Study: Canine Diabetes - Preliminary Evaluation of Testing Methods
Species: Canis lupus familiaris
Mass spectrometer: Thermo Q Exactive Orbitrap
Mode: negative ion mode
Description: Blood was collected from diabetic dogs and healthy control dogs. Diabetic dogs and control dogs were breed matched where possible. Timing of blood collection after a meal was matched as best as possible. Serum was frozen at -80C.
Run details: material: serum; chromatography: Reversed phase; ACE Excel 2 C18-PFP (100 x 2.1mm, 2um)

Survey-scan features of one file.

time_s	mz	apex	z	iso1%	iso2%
129	128.0718	1.3e5	-	-	-
129	134.8655	1.1e5	-	-	-
129	92.9277	7.7e4	-	-	-
129	216.0987	1.6e5	-	-	-
130	132.9950	1.7e5	-	-	-
130	84.9903	1.5e5	-	-	-
130	260.0450	2.6e5	-	-	-
130	189.0597	1.1e5	-	-	-
131	100.9878	1.6e5	-	-	-
131	89.0752	1.4e5	-	-	-
131	88.8990	1.2e5	-	-	-
131	198.0747	1.1e5	-	-	-
131	243.1347	7.6e4	-	-	-
131	284.0254	7.4e4	-	-	-
131	145.0367	1.1e5	-	-	-
131	180.9733	1.7e5	-	-	-
131	133.0507	1.1e5	-	-	-
131	152.9785	9.9e4	-	-	-
132	100.9879	1.3e5	-	-	-
132	198.0384	1.2e5	-	-	-
132	88.9665	1.6e5	-	-	-
132	88.0400	1.0e5	-	-	-
132	218.9458	4.1e5	-	-	-
134	206.0491	2.0e5	-	-	-
134	190.9284	1.6e5	-	-	-
134	146.9386	1.2e5	-	-	-
134	198.9364	9.0e4	-	-	-
135	288.0837	1.5e5	-	-	-
135	204.9795	1.0e5	-	-	-
135	232.9745	1.5e5	-	-	-
135	185.0066	1.4e5	-	-	-
135	174.9777	8.9e4	-	-	-
136	242.0782	1.8e5	1	8	-
136	139.0013	8.3e4	-	-	-
136	210.9725	7.7e4	-	-	-
136	332.0735	1.9e5	1	15	-
136	228.9963	2.9e5	1	5	-
136	346.1257	1.1e5	-	-	-
137	243.0484	4.0e5	-	-	-
137	73.0289	3.3e5	-	-	-
137	222.9892	1.7e5	-	-	-
137	193.0096	2.2e5	-	-	-
137	99.0087	1.5e5	-	-	-
137	216.9932	1.2e5	-	-	-
137	355.0509	9.0e4	-	-	-
138	201.0165	2.4e5	-	-	-
138	143.0323	4.8e5	-	-	-
138	292.0430	1.2e5	-	-	-
138	307.0120	1.2e5	-	-	-
138	93.0076	1.1e5	-	-	-
138	207.0873	4.0e5	-	-	-
138	231.0451	2.7e5	-	-	-
138	119.0348	2.1e5	-	-	-
138	129.0197	1.6e5	-	-	-
138	179.0197	1.0e5	-	-	-
138	403.0166	8.7e4	-	-	-
138	191.0198	7.9e4	-	-	-
138	163.0248	4.4e5	-	-	-
138	259.0627	9.5e4	-	-	-
138	276.9876	4.5e5	1	8	-
138	298.9168	2.3e5	-	-	-
138	259.0068	1.7e5	-	-	-
138	175.0247	1.5e5	-	-	-
138	417.0689	1.2e5	-	-	-
138	335.0295	3.3e5	-	-	-
138	205.0716	2.7e5	-	-	-
138	216.0206	1.3e5	-	-	-
138	139.0164	9.7e4	-	-	-
139	85.0289	2.7e5	-	-	-
139	162.9955	2.1e5	-	-	-
139	131.0347	2.0e5	-	-	-
139	246.9545	2.6e5	-	-	-
139	261.0063	1.8e5	-	-	-
139	202.9640	1.7e5	-	-	-
139	355.0984	1.3e5	-	-	-
139	283.0049	8.9e4	-	-	-
139	320.9773	3.1e5	-	-	-
139	278.9807	1.7e5	-	-	-
139	365.0532	8.6e4	-	-	-
139	349.0814	4.3e5	1	20	-
139	283.1033	7.8e4	-	-	-
139	106.0471	7.8e4	-	-	-
139	160.9987	6.2e5	-	-	-
139	297.0564	2.2e5	-	-	-
139	145.0142	8.4e4	-	-	-
139	192.9358	7.9e4	-	-	-
140	359.0270	1.3e5	-	-	-
140	222.9991	9.4e4	-	-	-
140	231.0983	1.7e5	-	-	-
141	239.0146	1.0e5	-	-	-
141	149.0423	3.5e5	-	-	-
141	222.9688	8.4e4	-	-	-
141	382.0985	2.3e5	1	25	-
141	129.0365	1.7e5	-	-	-
141	297.0089	1.3e5	-	-	-
141	201.1244	9.2e4	-	-	-
141	334.0591	8.7e4	-	-	-
141	148.0462	7.4e4	-	-	-
141	249.0434	1.8e5	-	-	-
141	304.0982	1.2e5	-	-	-
141	181.0385	9.6e4	-	-	-
142	214.0769	3.5e5	-	-	-
142	312.9688	2.8e5	1	19	-
142	102.0558	2.4e5	-	-	-
142	300.9853	1.0e5	-	-	-
142	172.8678	9.8e4	-	-	-
142	177.0403	9.7e4	-	-	-
142	178.8840	8.9e4	-	-	-
142	149.0090	8.4e4	-	-	-
142	100.9878	2.3e5	-	-	-
142	135.0300	1.3e5	-	-	-
142	227.0200	1.2e5	-	-	-
142	249.0072	1.1e5	-	-	-
142	163.0068	8.9e4	-	-	-
142	221.9405	2.4e5	-	-	-
142	265.9886	1.7e5	-	-	-
142	132.8679	1.3e5	-	-	-
142	190.0721	1.2e5	-	-	-
142	126.8811	1.1e5	-	-	-
142	148.9545	3.7e5	-	-	-
142	186.0770	1.5e5	-	-	-
142	193.0174	9.3e4	-	-	-
142	92.9277	7.3e4	-	-	-
143	133.0142	5.5e5	-	-	-
143	150.9627	1.1e5	-	-	-
143	134.8654	1.1e5	-	-	-
143	255.9599	1.4e5	-	-	-
143	547.3291	9.5e4	1	34	-
143	257.9571	9.4e4	-	-	-
143	361.1067	7.3e4	-	-	-
143	215.0326	1.1e5	-	-	-
143	266.9447	9.1e4	-	-	-
143	276.0173	3.3e5	-	-	-
143	462.2403	1.1e5	1	23	-
143	118.9872	1.1e5	-	-	-
144	82.9537	9.7e4	-	-	-
144	89.0750	1.5e5	-	-	-
144	88.9013	1.0e5	-	-	-
144	132.9950	4.1e5	-	-	-
144	131.9985	1.1e5	-	-	-
144	284.0253	9.5e4	-	-	-
144	146.0823	2.0e5	-	-	-
144	210.9722	1.8e5	-	-	-
145	260.0450	3.8e5	-	-	-
145	198.0746	1.8e5	-	-	-
145	88.8990	1.6e5	-	-	-
145	242.0255	1.0e5	1	25	-
145	328.0325	8.2e4	-	-	-
145	152.0232	1.8e5	-	-	-
145	97.0039	1.0e5	-	-	-
145	130.0146	7.5e4	-	-	-
145	89.0766	1.1e5	-	-	-
146	219.0137	9.6e4	-	-	-
146	150.0182	7.8e4	-	-	-
146	222.9358	1.7e5	-	-	-
146	103.0146	9.0e4	-	-	-
146	187.0027	1.1e5	-	-	-
146	274.0018	8.9e4	-	-	-
147	183.0331	2.7e5	-	-	-
148	100.9879	1.7e5	-	-	-
148	82.9538	7.4e4	-	-	-
148	129.0558	3.1e5	-	-	-
149	279.0356	1.1e5	-	-	-
149	144.0302	2.1e5	-	-	-
149	89.0752	1.3e5	-	-	-
149	129.0194	1.7e5	1	6	-
149	164.0578	8.4e4	-	-	-
149	191.0448	8.2e4	-	-	-
149	285.0744	7.6e4	-	-	-
151	88.8990	1.1e5	-	-	-
151	173.0090	1.1e5	-	-	-
151	103.0146	8.6e4	-	-	-
152	131.0713	7.8e4	-	-	-
153	89.0102	1.9e5	-	-	-
153	100.9879	1.4e5	-	-	-
154	230.9967	7.9e4	-	-	-
156	155.0826	3.6e5	1	9	-
156	128.0718	3.5e5	1	7	-
156	92.0066	1.6e5	-	-	-
158	232.9027	3.1e5	-	-	-
159	382.1354	1.1e5	-	-	-
160	292.1401	2.3e5	-	-	-
160	188.9129	2.4e5	-	-	-
161	89.0752	1.8e5	-	-	-
161	100.9879	1.5e5	-	-	-
161	88.8988	1.2e5	-	-	-
161	88.9010	1.3e5	-	-	-
162	225.0168	1.4e5	1	7	-
164	190.9284	2.9e5	-	-	-
164	89.0751	1.0e5	-	-	-
165	88.8991	9.5e4	-	-	-
167	243.0620	4.2e5	1	11	2
167	289.0677	3.0e5	1	13	-
167	100.9879	1.4e5	-	-	-
167	333.0575	2.7e5	1	17	-
167	279.0387	1.7e5	1	13	-
168	322.8978	1.9e5	-	-	-
168	148.9440	7.3e4	-	-	-
169	89.0097	2.3e5	-	-	-
169	89.0752	9.9e4	-	-	-
